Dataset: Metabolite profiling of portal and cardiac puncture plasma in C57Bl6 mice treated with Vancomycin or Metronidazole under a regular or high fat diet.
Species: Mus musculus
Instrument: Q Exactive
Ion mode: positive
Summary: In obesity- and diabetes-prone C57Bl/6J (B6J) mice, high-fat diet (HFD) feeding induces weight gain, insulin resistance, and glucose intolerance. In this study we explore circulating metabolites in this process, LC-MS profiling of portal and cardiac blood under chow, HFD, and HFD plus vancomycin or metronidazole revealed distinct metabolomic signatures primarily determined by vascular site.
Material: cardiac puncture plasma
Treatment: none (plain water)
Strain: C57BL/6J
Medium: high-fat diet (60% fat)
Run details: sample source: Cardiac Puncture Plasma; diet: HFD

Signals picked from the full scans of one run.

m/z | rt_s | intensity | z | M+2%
203.138 | 493 | 4.9e5 | - | -
171.061 | 493 | 3.7e5 | - | -
527.139 | 493 | 5.2e5 | - | -
71.068 | 493 | 2.7e5 | - | -
161.091 | 493 | 2.7e5 | - | -
133.060 | 493 | 2.4e5 | - | -
231.132 | 494 | 2.9e5 | - | -
157.096 | 494 | 1.8e5 | - | -
114.066 | 494 | 1.8e5 | - | -
104.106 | 494 | 1.9e6 | - | -
176.007 | 495 | 1.6e5 | - | -
240.100 | 495 | 4.7e5 | 1 | -
126.054 | 495 | 2.3e5 | - | -
465.282 | 495 | 1.6e5 | 2 | -
138.052 | 495 | 1.5e6 | 1 | -
160.033 | 495 | 1.0e6 | - | -
512.331 | 495 | 3.6e5 | - | -
534.313 | 495 | 2.4e5 | - | -
360.135 | 496 | 1.8e6 | 1 | 5
217.128 | 496 | 2.6e5 | - | -
154.025 | 496 | 1.7e5 | - | -
172.058 | 496 | 3.9e5 | - | -
276.178 | 496 | 2.7e5 | 1 | -
518.815 | 496 | 5.0e5 | 1 | -
382.116 | 496 | 4.2e5 | 1 | -
398.090 | 496 | 4.8e5 | 1 | 11
413.320 | 496 | 1.8e5 | 1 | -
220.018 | 497 | 5.8e5 | 1 | 36
105.103 | 497 | 3.2e5 | - | -
81.017 | 497 | 3.1e5 | - | -
138.073 | 498 | 9.2e5 | - | -
90.976 | 498 | 2.2e5 | - | -
489.311 | 498 | 1.6e5 | - | -
245.178 | 499 | 3.4e5 | - | -
243.181 | 500 | 1.0e6 | - | -
207.205 | 500 | 8.8e5 | 1 | -
105.103 | 500 | 1.6e6 | - | -
148.113 | 501 | 1.7e5 | - | -
199.156 | 501 | 2.9e5 | 2 | -
132.076 | 502 | 1.2e6 | - | -
365.114 | 502 | 1.0e6 | 1 | 4
540.829 | 503 | 6.7e5 | 2 | -
144.981 | 503 | 5.1e5 | - | -
170.031 | 503 | 7.8e5 | - | -
357.294 | 503 | 5.2e5 | 1 | -
540.327 | 503 | 1.2e6 | - | -
133.073 | 504 | 1.0e6 | - | -
385.289 | 504 | 4.5e5 | 1 | -
379.173 | 504 | 3.7e5 | 1 | -
276.142 | 504 | 2.6e5 | - | -
90.054 | 506 | 1.7e6 | 1 | -
375.713 | 506 | 6.4e5 | 2 | -
228.006 | 506 | 3.3e5 | - | -
496.337 | 506 | 3.0e5 | 1 | -
403.140 | 506 | 1.7e5 | - | -
176.040 | 506 | 5.5e5 | - | -
163.122 | 506 | 2.9e5 | - | -
235.996 | 506 | 2.3e5 | - | -
155.055 | 506 | 2.1e5 | - | -
286.129 | 506 | 9.5e5 | - | -
152.021 | 506 | 2.5e5 | - | -
679.332 | 506 | 1.9e5 | - | -
143.958 | 506 | 7.3e5 | - | -
145.954 | 506 | 4.2e5 | - | -
264.141 | 506 | 3.6e5 | - | -
438.176 | 506 | 2.8e5 | - | -
185.988 | 506 | 2.8e5 | - | -
286.123 | 506 | 2.4e5 | - | -
275.026 | 506 | 1.8e5 | - | -
72.055 | 506 | 1.7e5 | - | -
202.074 | 507 | 4.3e5 | - | -
307.108 | 507 | 3.8e5 | - | -
301.099 | 507 | 2.7e5 | - | -
432.168 | 507 | 2.5e5 | - | -
205.081 | 507 | 2.0e5 | - | -
612.796 | 507 | 1.7e5 | - | -
90.054 | 507 | 2.4e6 | - | -
547.264 | 507 | 1.0e6 | 1 | -
131.533 | 507 | 3.0e5 | - | -
186.980 | 507 | 1.8e6 | - | -
678.330 | 507 | 8.8e5 | - | -
133.081 | 507 | 4.9e5 | - | -
141.982 | 507 | 3.5e5 | - | -
128.070 | 507 | 2.2e5 | - | -
524.368 | 507 | 1.9e5 | - | -
234.000 | 507 | 4.8e5 | - | -
525.282 | 507 | 3.6e5 | - | -
140.995 | 508 | 8.6e5 | - | -
188.977 | 508 | 3.3e5 | - | -
239.147 | 508 | 2.5e5 | - | -
112.017 | 508 | 1.7e5 | - | -
114.066 | 508 | 6.9e5 | - | -
139.987 | 508 | 6.6e5 | - | -
347.147 | 508 | 4.1e5 | 1 | -
142.990 | 508 | 3.3e5 | - | -
172.058 | 508 | 2.0e5 | - | -
180.571 | 509 | 2.8e5 | - | -
361.138 | 509 | 2.4e5 | - | -
161.969 | 509 | 3.4e5 | - | -
111.020 | 509 | 3.1e5 | - | -
190.118 | 509 | 2.9e5 | - | -
135.101 | 509 | 2.7e5 | - | -
196.153 | 509 | 1.9e5 | - | -
163.964 | 509 | 1.8e5 | - | -
360.135 | 510 | 1.3e6 | - | -
257.201 | 510 | 8.6e5 | 2 | -
491.204 | 510 | 2.0e5 | 1 | -
226.011 | 510 | 7.0e5 | 1 | -
583.400 | 510 | 2.0e5 | 1 | -
189.122 | 510 | 8.1e5 | 1 | -
198.084 | 511 | 1.9e6 | 1 | -
562.841 | 511 | 8.5e5 | 2 | -
113.070 | 511 | 1.7e5 | - | -
136.047 | 512 | 1.3e6 | - | -
292.203 | 512 | 7.4e5 | 2 | -
214.058 | 512 | 2.7e5 | - | -
220.065 | 512 | 2.1e5 | - | -
562.339 | 512 | 1.5e6 | - | -
245.074 | 512 | 3.3e5 | - | -
153.069 | 513 | 1.1e6 | 2 | -
146.080 | 513 | 5.3e5 | - | -
181.987 | 513 | 2.8e5 | - | -
241.057 | 513 | 1.8e5 | - | -
387.305 | 513 | 2.2e5 | 1 | -
174.084 | 514 | 3.2e5 | - | -
144.555 | 514 | 1.7e5 | - | -
343.085 | 515 | 1.3e6 | 1 | -
288.103 | 515 | 3.7e5 | 1 | -
144.555 | 515 | 2.6e5 | - | -
194.095 | 516 | 2.1e5 | 2 | -
140.961 | 516 | 1.7e5 | - | -
327.111 | 516 | 9.6e5 | 1 | 5
375.713 | 516 | 1.7e5 | - | -
154.067 | 516 | 3.0e5 | 2 | -
123.080 | 516 | 2.4e5 | 1 | -
198.086 | 516 | 2.4e5 | 1 | -
104.070 | 517 | 4.1e5 | - | -
221.168 | 518 | 1.5e6 | 2 | -
216.062 | 518 | 7.2e5 | 1 | -
116.070 | 518 | 3.3e5 | - | -
262.126 | 518 | 2.8e5 | 1 | -
194.569 | 518 | 1.6e5 | 2 | -
94.044 | 518 | 2.8e5 | - | -
255.089 | 518 | 1.9e5 | - | -
245.159 | 519 | 2.1e5 | - | -
112.005 | 519 | 5.8e5 | - | -
86.096 | 519 | 1.6e5 | - | -
253.182 | 520 | 2.4e5 | 2 | -
104.106 | 520 | 9.8e5 | - | -
584.352 | 520 | 1.6e6 | 2 | -
256.211 | 520 | 6.7e5 | 1 | -
284.206 | 520 | 3.4e5 | 2 | -
82.013 | 520 | 3.3e5 | - | -
291.974 | 521 | 3.6e5 | 1 | 34
193.061 | 521 | 3.5e5 | 1 | -
152.032 | 521 | 2.9e5 | - | -
355.977 | 521 | 1.9e5 | - | -
223.987 | 521 | 4.5e5 | - | -
105.073 | 521 | 1.6e5 | - | -
241.998 | 521 | 2.0e6 | 1 | 29
158.026 | 521 | 1.0e6 | - | -
140.999 | 521 | 3.9e5 | - | -
268.958 | 521 | 2.7e5 | - | -
245.214 | 521 | 2.1e5 | - | -
155.029 | 521 | 2.0e5 | - | -
94.044 | 522 | 2.1e6 | - | -
146.029 | 522 | 6.0e5 | 1 | 17
194.058 | 522 | 4.4e5 | - | -
85.027 | 522 | 2.9e5 | - | -
130.016 | 522 | 1.4e6 | - | -
111.009 | 522 | 9.4e5 | 1 | -
82.537 | 522 | 5.8e5 | - | -
82.013 | 522 | 3.6e5 | - | -
94.545 | 522 | 2.6e5 | - | -
244.211 | 522 | 2.1e6 | - | -
177.995 | 522 | 2.5e5 | - | -
170.048 | 522 | 1.7e5 | - | -
114.558 | 523 | 4.8e5 | - | -
123.040 | 523 | 4.1e5 | - | -
276.117 | 523 | 3.7e5 | - | -
207.129 | 523 | 2.8e5 | - | -
129.022 | 523 | 2.6e5 | - | -
130.085 | 523 | 1.8e5 | - | -
205.120 | 523 | 9.5e5 | - | -
95.043 | 523 | 2.9e5 | - | -
217.103 | 523 | 2.2e5 | - | -
94.546 | 523 | 2.0e5 | - | -
145.049 | 523 | 5.8e5 | - | -
85.028 | 524 | 6.6e5 | - | -
85.028 | 524 | 5.6e5 | - | -
562.339 | 524 | 4.6e5 | - | -
226.103 | 524 | 6.7e5 | - | -
100.111 | 524 | 2.1e5 | - | -
129.065 | 525 | 5.0e5 | - | -
81.017 | 525 | 2.9e5 | - | -
205.117 | 525 | 2.8e5 | - | -
562.841 | 525 | 2.6e5 | - | -
146.979 | 525 | 3.5e5 | - | -
272.206 | 526 | 3.5e5 | - | -
90.054 | 526 | 2.4e5 | - | -
204.100 | 526 | 2.2e5 | - | -
140.995 | 526 | 2.0e5 | - | -
167.056 | 526 | 1.9e5 | - | -
196.153 | 526 | 1.8e5 | - | -
248.147 | 526 | 4.2e5 | 1 | -
606.867 | 526 | 1.0e6 | - | -
262.163 | 526 | 8.2e5 | 1 | -
607.368 | 527 | 5.1e5 | - | -
84.959 | 527 | 4.2e5 | - | -
349.015 | 527 | 1.8e5 | - | -
143.996 | 528 | 8.9e5 | - | -
606.365 | 528 | 1.6e6 | - | -
162.111 | 529 | 1.4e6 | - | -
75.099 | 529 | 5.3e5 | - | -
132.137 | 530 | 3.2e5 | 1 | -
221.168 | 530 | 3.0e5 | 2 | -
257.975 | 530 | 1.9e5 | 1 | 18
280.991 | 532 | 1.6e5 | - | -
84.959 | 532 | 2.4e6 | - | -
193.973 | 533 | 5.4e5 | - | -
99.531 | 533 | 3.3e5 | - | -
584.854 | 533 | 2.8e5 | 2 | -
168.015 | 533 | 7.0e5 | - | -
111.540 | 533 | 1.7e5 | - | -
152.946 | 534 | 7.3e5 | - | -
232.926 | 534 | 2.3e5 | - | -
255.942 | 534 | 5.6e5 | - | -
296.968 | 534 | 3.5e5 | - | -
642.392 | 534 | 1.9e5 | - | -
184.093 | 534 | 2.1e6 | 1 | -
163.109 | 534 | 1.7e6 | - | -
323.215 | 534 | 3.9e5 | - | -
214.916 | 534 | 3.4e5 | - | -
171.004 | 534 | 3.1e5 | - | -
123.048 | 534 | 1.7e5 | - | -
125.020 | 534 | 1.6e5 | - | -
248.147 | 534 | 2.4e6 | 1 | -
628.879 | 534 | 1.1e6 | 2 | -
111.038 | 534 | 1.1e6 | - | -
200.067 | 534 | 4.6e5 | - | -
129.978 | 534 | 3.4e5 | - | -
90.525 | 534 | 3.0e5 | - | -
629.882 | 535 | 1.7e5 | - | -
628.377 | 535 | 1.9e6 | - | -
141.065 | 536 | 1.1e6 | - | -
102.033 | 536 | 7.0e5 | - | -
122.546 | 536 | 6.3e5 | - | -
170.957 | 536 | 2.3e5 | - | -
132.076 | 536 | 1.9e5 | - | -
273.953 | 536 | 3.6e5 | - | -
84.959 | 536 | 2.3e6 | - | -
185.022 | 536 | 1.5e6 | - | -
243.683 | 537 | 2.7e5 | - | -
208.038 | 537 | 1.0e6 | - | -
243.181 | 537 | 8.1e5 | 1 | -
118.085 | 538 | 1.2e6 | - | -
176.163 | 538 | 9.5e5 | 1 | -
118.064 | 538 | 2.1e5 | - | -
84.959 | 539 | 1.7e6 | - | -
606.867 | 539 | 3.2e5 | 1 | -
341.288 | 540 | 7.6e5 | 1 | -
173.077 | 540 | 4.2e5 | 1 | -
100.111 | 540 | 1.9e5 | - | -
138.054 | 540 | 2.2e5 | - | -
140.067 | 541 | 1.0e6 | - | -
650.390 | 542 | 1.3e6 | 2 | -
84.959 | 543 | 1.3e6 | - | -
84.959 | 544 | 1.2e6 | - | -
119.092 | 544 | 6.2e5 | - | -
102.127 | 544 | 2.5e6 | - | -
119.083 | 544 | 2.1e6 | - | -
128.070 | 545 | 2.1e5 | - | -
156.041 | 545 | 1.6e6 | - | -
273.119 | 545 | 6.0e5 | 1 | -
191.174 | 546 | 1.9e5 | - | -
294.211 | 546 | 5.0e5 | - | -
126.054 | 546 | 2.4e5 | - | -
276.201 | 547 | 2.0e6 | 1 | -
628.879 | 547 | 3.1e5 | 2 | -
145.169 | 547 | 2.7e5 | - | -
672.905 | 548 | 6.8e5 | - | -
141.113 | 549 | 3.4e5 | - | -
100.075 | 549 | 2.1e5 | - | -
159.123 | 549 | 1.7e6 | 1 | -
672.403 | 549 | 1.1e6 | - | -
81.017 | 550 | 2.3e5 | - | -
673.405 | 550 | 3.1e5 | 2 | -
278.216 | 550 | 2.9e5 | 1 | -
454.280 | 550 | 1.7e5 | - | -
162.111 | 551 | 2.0e6 | - | -
157.169 | 552 | 2.6e6 | 1 | -
243.181 | 552 | 2.8e5 | - | -
173.077 | 553 | 3.5e5 | - | -
240.179 | 553 | 2.9e5 | - | -
229.117 | 553 | 2.6e5 | 1 | -
241.029 | 555 | 7.5e5 | - | -
174.134 | 555 | 5.9e5 | - | -
84.959 | 555 | 6.0e5 | - | -
110.581 | 556 | 2.1e5 | - | -
95.060 | 556 | 1.6e5 | - | -
140.606 | 556 | 7.8e5 | - | -
279.202 | 556 | 6.7e5 | 1 | -
111.038 | 557 | 2.0e5 | - | -
259.069 | 557 | 1.7e5 | - | -
277.080 | 557 | 1.6e5 | - | -
694.917 | 557 | 5.5e5 | 2 | -
349.228 | 558 | 2.6e6 | 1 | 2
197.100 | 558 | 1.4e6 | - | -
176.115 | 558 | 1.3e6 | 1 | -
371.210 | 558 | 3.7e5 | 1 | -
158.091 | 558 | 2.7e5 | - | -
217.103 | 558 | 1.6e5 | - | -
694.415 | 558 | 9.7e5 | 1 | -
130.097 | 558 | 5.0e5 | 1 | -
132.101 | 558 | 3.7e5 | - | -
177.122 | 558 | 3.2e5 | - | -
468.956 | 558 | 3.1e5 | 3 | -
287.140 | 559 | 4.7e5 | 1 | -
144.101 | 559 | 2.0e5 | - | -
112.086 | 559 | 1.1e6 | - | -
189.133 | 560 | 4.6e5 | 1 | -
163.132 | 560 | 7.4e5 | - | -
240.027 | 561 | 2.0e5 | - | -
157.073 | 561 | 2.3e5 | - | -
84.959 | 561 | 4.9e5 | - | -
157.079 | 561 | 1.2e6 | 1 | -
110.071 | 561 | 6.0e5 | 1 | -
178.058 | 562 | 1.1e6 | 1 | -
111.055 | 562 | 1.7e5 | - | -
116.070 | 562 | 4.8e5 | - | -
148.042 | 564 | 8.9e5 | 1 | -
716.428 | 564 | 5.2e5 | 2 | -
84.959 | 564 | 4.5e5 | - | -
672.905 | 564 | 2.9e5 | - | -
717.431 | 565 | 1.7e5 | - | -
116.070 | 565 | 2.6e6 | - | -
115.086 | 565 | 8.7e5 | - | -
483.966 | 565 | 3.2e5 | - | -
72.080 | 565 | 3.1e5 | - | -
212.102 | 566 | 2.2e5 | - | -
155.078 | 566 | 3.0e5 | - | -
89.107 | 566 | 7.3e5 | - | -
483.631 | 566 | 4.2e5 | - | -
84.959 | 567 | 3.9e5 | - | -
89.107 | 567 | 1.1e6 | - | -
72.080 | 568 | 7.7e5 | 1 | -
72.080 | 569 | 7.2e5 | - | -
84.080 | 569 | 2.5e5 | - | -
140.999 | 570 | 3.9e5 | - | -
84.959 | 570 | 3.7e5 | - | -
118.085 | 570 | 1.3e6 | - | -
115.086 | 570 | 8.2e5 | 1 | -
221.148 | 570 | 3.8e5 | 1 | -
147.104 | 570 | 6.2e5 | - | -
102.033 | 571 | 1.7e5 | - | -
498.641 | 571 | 3.9e5 | - | -
125.985 | 571 | 1.9e6 | - | -
359.161 | 571 | 1.7e5 | - | -
185.068 | 571 | 4.3e5 | - | -
131.089 | 572 | 2.4e6 | 1 | -
129.101 | 572 | 2.2e6 | 1 | -
191.075 | 572 | 7.4e5 | 1 | -
231.064 | 572 | 4.9e5 | - | -
101.107 | 572 | 2.3e5 | - | -
293.216 | 572 | 1.9e5 | - | -
738.943 | 572 | 2.5e5 | 2 | -
84.080 | 573 | 2.3e6 | - | -
129.101 | 573 | 2.0e6 | - | -
498.307 | 573 | 6.7e5 | - | -
132.076 | 573 | 5.2e5 | - | -
149.119 | 573 | 2.3e5 | - | -
170.091 | 573 | 6.6e5 | - | -
204.133 | 573 | 6.6e5 | 1 | -
226.115 | 573 | 4.4e5 | - | -
205.153 | 573 | 1.7e5 | - | -
738.442 | 574 | 3.4e5 | - | -
498.976 | 574 | 2.6e5 | - | -
217.153 | 574 | 2.1e5 | - | -
118.085 | 574 | 1.1e6 | - | -
118.085 | 575 | 1.1e6 | - | -
125.985 | 576 | 2.0e6 | - | -
203.138 | 576 | 2.6e5 | 1 | -
246.154 | 576 | 3.4e5 | - | -
109.075 | 577 | 2.7e5 | - | -
122.546 | 577 | 1.6e5 | - | -
716.428 | 577 | 2.3e5 | 2 | -
84.959 | 578 | 3.2e5 | - | -
127.105 | 579 | 1.2e6 | 1 | -
109.075 | 579 | 7.1e5 | - | -
127.099 | 579 | 1.7e5 | - | -
118.085 | 579 | 6.1e5 | - | -
191.138 | 580 | 5.1e5 | 1 | -
512.982 | 580 | 5.3e5 | 3 | -
118.086 | 581 | 5.6e5 | - | -
122.071 | 581 | 1.1e6 | 1 | -
188.127 | 581 | 9.3e5 | - | -
144.101 | 581 | 7.5e5 | 1 | -
195.122 | 581 | 7.0e5 | - | -
483.631 | 581 | 1.6e5 | - | -
75.100 | 582 | 3.8e5 | - | -
